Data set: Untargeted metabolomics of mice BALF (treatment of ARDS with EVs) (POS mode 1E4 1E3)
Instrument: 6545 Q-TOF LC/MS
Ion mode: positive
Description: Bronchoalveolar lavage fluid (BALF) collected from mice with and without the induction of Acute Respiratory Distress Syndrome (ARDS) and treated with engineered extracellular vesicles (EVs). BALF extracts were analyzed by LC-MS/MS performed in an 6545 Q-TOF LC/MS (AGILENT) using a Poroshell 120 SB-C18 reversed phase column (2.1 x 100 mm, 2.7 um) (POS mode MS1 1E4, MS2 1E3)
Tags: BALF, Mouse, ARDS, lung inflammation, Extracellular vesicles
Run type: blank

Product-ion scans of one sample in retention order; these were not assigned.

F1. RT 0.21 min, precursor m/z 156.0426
Peak,m/z,relative abundance
1,119.9367,1000
2,138.9675,896
3,120.9529,782
4,112.0530,780
5,156.0461,576
6,114.9580,411
7,109.0280,405
8,79.9842,354
9,124.9519,348
10,124.9669,321

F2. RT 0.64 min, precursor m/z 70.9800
Peak,m/z,relative abundance
1,71.0490,1000
2,70.9788,204
3,71.0838,33

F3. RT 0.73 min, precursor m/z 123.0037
Peak,m/z,relative abundance
1,123.0029,1000
2,95.0095,276
3,105.0024,156
4,86.9540,97
5,70.9805,63
6,94.9575,63
7,113.0196,57
8,84.9624,44
9,104.9655,26
10,86.9896,21

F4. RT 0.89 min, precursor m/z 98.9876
Peak,m/z,relative abundance
1,80.9743,1000
2,98.9849,989
3,58.9697,482
4,60.9879,302
5,70.9799,302
6,59.9671,231
7,54.9848,230
8,81.9595,181
9,56.9649,147
10,62.9485,144

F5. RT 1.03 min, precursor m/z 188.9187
Peak,m/z,relative abundance
1,170.9912,1000
2,188.9183,952
3,157.0870,116
4,144.9297,108
5,156.8890,91
6,141.0118,61

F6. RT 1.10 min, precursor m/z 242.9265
Peak,m/z,relative abundance
1,106.9496,1000
2,153.0960,598
3,107.6024,239
4,129.5773,87
5,96.2160,87
6,108.1186,68
7,107.4331,40

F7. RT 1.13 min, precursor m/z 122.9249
Peak,m/z,relative abundance
1,122.9232,1000
2,104.9675,158
3,95.0115,9
4,105.0013,8

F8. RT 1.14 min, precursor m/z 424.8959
Peak,m/z,relative abundance
1,220.9348,1000
2,90.9769,541
3,288.9221,219
4,158.9658,66
5,298.9164,43

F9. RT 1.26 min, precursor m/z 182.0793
Peak,m/z,relative abundance
1,182.0789,1000
2,110.0594,542
3,74.9300,118
4,57.0349,80
5,74.0314,77
6,146.0556,77
7,82.0394,65
8,98.9073,65
9,69.0321,64
10,80.0483,61

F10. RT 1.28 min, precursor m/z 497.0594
Peak,m/z,relative abundance
1,316.9954,1000
2,256.9736,282
3,196.9544,276
4,226.9634,260
5,280.9690,73
6,317.0879,54
7,214.9316,44

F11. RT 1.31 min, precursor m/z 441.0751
Peak,m/z,relative abundance
1,80.9482,1000
2,177.0012,193
3,203.0544,180
4,261.0070,104
5,195.0126,79
6,225.0341,67
7,135.0027,65
8,295.0338,63
9,205.9972,58
10,254.9758,57

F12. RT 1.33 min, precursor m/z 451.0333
Peak,m/z,relative abundance
1,270.9678,1000
2,252.9580,686
3,186.9695,463
4,295.0116,344
5,216.9790,225
6,275.0050,206
7,301.0208,156
8,218.9789,154
9,308.0104,151
10,195.9755,146

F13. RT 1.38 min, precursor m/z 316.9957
Peak,m/z,relative abundance
1,196.9519,1000
2,136.9323,461
3,226.9632,231
4,316.9942,169
5,166.0813,150
6,147.0305,148
7,185.0406,98
8,256.9756,95
9,85.0262,78
10,142.0209,77

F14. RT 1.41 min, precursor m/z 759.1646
Peak,m/z,relative abundance
1,417.0482,1000
2,441.0916,501
3,261.0287,333
4,321.0475,163
5,381.0696,129
6,442.0929,100
7,723.1901,69
8,110.9754,66
9,543.1256,64
10,418.0511,61

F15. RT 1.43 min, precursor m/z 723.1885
Peak,m/z,relative abundance
1,441.0927,1000
2,381.0712,521
3,261.0282,271
4,321.0524,206
5,333.0538,78
6,273.0275,54
7,189.0030,53
8,263.0444,43
9,243.0232,43

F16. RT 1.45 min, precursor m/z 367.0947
Peak,m/z,relative abundance
1,145.0084,1000
2,203.0535,860
3,205.0569,657
4,229.0296,654
5,185.0442,441
6,271.0393,410
7,157.0091,405
8,247.0382,403
9,211.0181,359
10,204.0560,334

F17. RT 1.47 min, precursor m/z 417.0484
Peak,m/z,relative abundance
1,261.0299,1000
2,243.0188,431
3,170.9951,301
4,201.0066,292
5,273.0265,151
6,321.0499,151
7,291.0401,143
8,244.0213,89
9,231.0181,80
10,236.9900,75

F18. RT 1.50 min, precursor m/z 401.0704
Peak,m/z,relative abundance
1,245.0512,1000
2,239.0156,187
3,257.0514,118
4,167.0202,96
5,227.0419,78
6,143.0199,77
7,246.0509,62
8,151.0098,53
9,275.0584,51
10,155.0205,44

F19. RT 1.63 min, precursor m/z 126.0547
Peak,m/z,relative abundance
1,126.0550,1000
2,110.0124,466
3,108.0441,248
4,84.9587,147
5,117.0003,95
6,109.0248,76
7,87.9947,67
8,66.9924,53
9,69.0333,53
10,101.0052,51

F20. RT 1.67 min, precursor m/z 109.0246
Peak,m/z,relative abundance
1,109.0256,1000
2,79.0136,314
3,90.9790,238
4,80.9917,196
5,98.9573,134
6,90.9933,120
7,84.9592,92
8,95.0070,76
9,76.9943,68
10,103.0064,56

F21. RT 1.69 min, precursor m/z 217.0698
Peak,m/z,relative abundance
1,217.0685,1000
2,207.9814,90
3,198.9397,82
4,198.9834,76
5,189.9843,75
6,187.9786,60
7,132.1010,48
8,180.9447,35
9,199.9329,35
10,85.0275,28

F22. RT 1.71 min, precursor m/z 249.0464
Peak,m/z,relative abundance
1,129.0023,1000
2,212.9474,655
3,189.0237,543
4,198.9306,508
5,143.0190,245
6,113.0089,239
7,159.0164,201
8,203.0439,181
9,187.9043,167
10,129.8779,165

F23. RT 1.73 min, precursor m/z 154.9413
Peak,m/z,relative abundance
1,136.9316,1000
2,123.0032,467
3,136.9810,248
4,84.9598,147
5,80.9917,105
6,122.9277,105
7,154.9396,79
8,140.9407,69
9,137.0174,68
10,123.0346,40

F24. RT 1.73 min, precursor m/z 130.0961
Peak,m/z,relative abundance
1,84.9596,1000
2,130.0935,789
3,112.0875,151
4,70.0651,69

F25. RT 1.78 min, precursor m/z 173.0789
Peak,m/z,relative abundance
1,136.9305,1000
2,124.9644,722
3,140.9583,419
4,154.9753,320
5,84.9593,277
6,118.9212,217
7,128.9833,169
8,56.9637,167
9,173.0793,126
10,72.0823,102

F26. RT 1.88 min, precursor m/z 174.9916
Peak,m/z,relative abundance
1,174.9925,1000
2,128.9851,349
3,156.9749,97
4,100.9932,87
5,146.9585,85
6,51.9405,65
7,138.9633,39
8,136.9310,37
9,146.9227,27
10,157.0088,19

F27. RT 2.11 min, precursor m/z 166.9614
Peak,m/z,relative abundance
1,166.9606,1000
2,148.9764,414
3,130.9645,349
4,134.9616,314
5,121.0037,153
6,138.9633,141
7,102.9441,108
8,116.9891,101
9,84.9594,100
10,152.9695,87

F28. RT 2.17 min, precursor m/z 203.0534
Peak,m/z,relative abundance
1,152.9787,1000
2,128.9577,369
3,203.0540,323
4,122.9693,309
5,106.9588,263
6,170.9881,257
7,136.9857,236
8,154.9816,218
9,138.9384,150
10,73.0250,146

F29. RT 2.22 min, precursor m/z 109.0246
Peak,m/z,relative abundance
1,109.0244,1000
2,80.9934,311
3,107.0086,182
4,79.0160,155
5,90.9787,150
6,71.0499,139
7,97.0278,127
8,83.9543,125
9,84.9574,101
10,90.9024,75

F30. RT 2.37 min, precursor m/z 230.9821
Peak,m/z,relative abundance
1,124.9895,1000
2,180.9742,540
3,159.9207,493
4,198.9347,485
5,106.9804,484
6,111.9905,464
7,85.0254,394
8,84.9573,378
9,166.9663,378
10,56.9634,349

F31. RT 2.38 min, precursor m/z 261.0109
Peak,m/z,relative abundance
1,224.9143,1000
2,127.0237,839
3,109.0154,813
4,140.9671,539
5,171.0166,430
6,127.0358,406
7,133.0983,377
8,187.9396,369
9,206.9335,342
10,153.0038,251

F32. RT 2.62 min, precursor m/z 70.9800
Peak,m/z,relative abundance
1,70.9812,1000
2,53.1118,104

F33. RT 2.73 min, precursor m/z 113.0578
Peak,m/z,relative abundance
1,113.0577,1000
2,84.9588,225
3,95.0092,120
4,68.9836,69
5,110.9740,35
6,97.9456,31
7,85.0073,19
8,94.9384,17
9,73.0627,17
10,68.9656,13

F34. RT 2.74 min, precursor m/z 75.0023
Peak,m/z,relative abundance
1,65.9764,1000
2,75.0022,999
3,56.9424,120

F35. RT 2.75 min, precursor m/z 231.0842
Peak,m/z,relative abundance
1,84.9600,1000
2,166.9590,951
3,182.9377,885
4,164.9570,800
5,212.9417,724
6,170.8869,699
7,96.9975,689
8,156.8884,652
9,149.9248,601
10,56.9632,496

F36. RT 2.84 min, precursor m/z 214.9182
Peak,m/z,relative abundance
1,140.9167,1000
2,84.9603,323
3,196.9888,167
4,156.9548,117
5,177.9194,104
6,137.9007,93
7,136.9294,91
8,178.9343,91
9,182.9629,90
10,96.9252,75

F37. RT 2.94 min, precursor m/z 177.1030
Peak,m/z,relative abundance
1,130.9656,1000
2,177.1028,862
3,84.9601,165
4,158.9724,98
5,144.9887,51

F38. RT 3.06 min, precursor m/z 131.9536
Peak,m/z,relative abundance
1,101.0090,1000
2,85.9643,957
3,84.9601,750
4,106.9891,660
5,99.9332,550
6,100.9292,496
7,115.9925,437
8,101.9388,433
9,88.9674,399
10,114.0149,380

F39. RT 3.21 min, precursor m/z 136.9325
Peak,m/z,relative abundance
1,136.9322,1000
2,119.0095,211
3,90.9479,201
4,84.9602,163
5,104.9670,162
6,92.9651,94
7,127.9763,89
8,108.9852,89
9,103.0107,86
10,113.9889,78

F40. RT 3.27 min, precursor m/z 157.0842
Peak,m/z,relative abundance
1,157.0838,1000
2,100.9330,642
3,106.9589,518
4,92.9015,497
5,138.9510,492
6,68.9818,383
7,74.9308,325
8,138.9636,309
9,61.0401,296
10,124.9902,294

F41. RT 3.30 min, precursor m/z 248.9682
Peak,m/z,relative abundance
1,198.9300,1000
2,212.9475,462
3,182.9357,332
4,56.9632,210
5,129.0041,155
6,84.9773,151
7,122.9768,149
8,84.9594,140
9,170.9951,138
10,230.9062,134

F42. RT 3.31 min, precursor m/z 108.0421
Peak,m/z,relative abundance
1,108.0420,1000
2,79.9491,91
3,98.9545,59
4,67.0539,56
5,98.9700,34
6,90.0428,12

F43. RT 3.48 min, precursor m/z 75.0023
Peak,m/z,relative abundance
1,75.0030,1000
2,59.9782,552
3,56.9651,208
4,56.9778,41
5,58.5472,37
6,60.0134,34

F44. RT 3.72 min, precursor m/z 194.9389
Peak,m/z,relative abundance
1,84.9601,1000
2,149.9066,109
3,168.8929,106
4,136.0461,102
5,78.0839,70
6,150.9618,51
7,122.9689,48
8,120.9357,44
9,118.9954,42
10,118.9246,41

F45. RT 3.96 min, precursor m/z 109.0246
Peak,m/z,relative abundance
1,109.0254,1000
2,79.0123,114
3,80.9649,103
4,107.0072,91
5,90.9551,43
6,81.0031,43

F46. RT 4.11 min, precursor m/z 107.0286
Peak,m/z,relative abundance
1,107.0292,1000
2,77.0170,229
3,88.9519,190
4,74.9998,176
5,97.9588,48
6,70.9818,35
7,89.0213,25

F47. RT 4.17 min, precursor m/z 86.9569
Peak,m/z,relative abundance
1,68.9820,1000
2,71.9589,62

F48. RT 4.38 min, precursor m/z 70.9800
Peak,m/z,relative abundance
1,71.0492,1000
2,70.9799,321
3,71.0911,11
4,71.0217,6

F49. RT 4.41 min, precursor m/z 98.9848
Peak,m/z,relative abundance
1,98.9850,1000
2,70.9794,758
3,89.9761,161
4,80.9729,100
5,70.9430,54
6,71.9524,38
7,69.0352,32

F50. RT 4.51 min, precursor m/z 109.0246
Peak,m/z,relative abundance
1,109.0248,1000
2,79.0137,227
3,76.9290,101
4,90.9789,60
5,92.9850,59
6,100.0060,56
7,95.0098,49
8,78.9298,15
9,76.9454,13

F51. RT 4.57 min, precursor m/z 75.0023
Peak,m/z,relative abundance
1,75.0016,1000
2,57.0353,158
3,50.9733,119

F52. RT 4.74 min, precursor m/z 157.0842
Peak,m/z,relative abundance
1,55.0518,1000
2,157.0841,523
3,110.9869,480
4,56.9420,322
5,88.9523,263
6,92.9051,127
7,55.0744,46

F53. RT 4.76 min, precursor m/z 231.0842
Peak,m/z,relative abundance
1,84.9597,1000
2,156.8896,596
3,231.0826,369
4,187.9031,296
5,180.9777,268
6,198.9451,258
7,129.0001,242
8,182.9337,242
9,164.9868,223
10,148.9554,215

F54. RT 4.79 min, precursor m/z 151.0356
Peak,m/z,relative abundance
1,103.0137,1000
2,88.9985,483
3,86.9553,464
4,133.0234,440
5,119.0092,233
6,84.9583,162
7,151.0372,159
8,133.0091,155
9,73.0056,119
10,101.0088,116

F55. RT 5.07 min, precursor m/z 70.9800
Peak,m/z,relative abundance
1,70.9781,1000
2,63.4535,428

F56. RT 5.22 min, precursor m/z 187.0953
Peak,m/z,relative abundance
1,136.9320,1000
2,187.0924,790
3,138.9797,587
4,168.9896,325
5,118.9209,300
6,84.9617,230
7,124.9642,227
8,113.0082,212
9,142.9153,140
10,106.9570,124

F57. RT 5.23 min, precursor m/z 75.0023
Peak,m/z,relative abundance
1,75.0031,1000
2,60.9819,384
3,57.0178,37
4,61.0110,24

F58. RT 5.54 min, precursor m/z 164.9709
Peak,m/z,relative abundance
1,132.9593,1000
2,164.9692,258
3,133.0347,212
4,88.9669,156
5,132.9029,138
6,146.9602,99
7,143.1036,97
8,134.9332,82
9,115.9662,74
10,131.9484,65

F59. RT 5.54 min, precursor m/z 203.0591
Peak,m/z,relative abundance
1,152.9803,1000
2,166.9957,388
3,122.9687,271
4,84.9603,128
5,153.9820,99
6,120.9535,94
7,72.0452,91
8,139.0457,82
9,138.9657,81
10,154.9873,73

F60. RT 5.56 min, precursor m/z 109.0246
Peak,m/z,relative abundance
1,109.0243,1000
2,79.0143,267
3,81.9606,179
4,90.9757,114
5,107.0099,114
6,68.9838,91
7,89.0142,60
8,99.9994,48
9,76.9997,37
10,84.9606,35
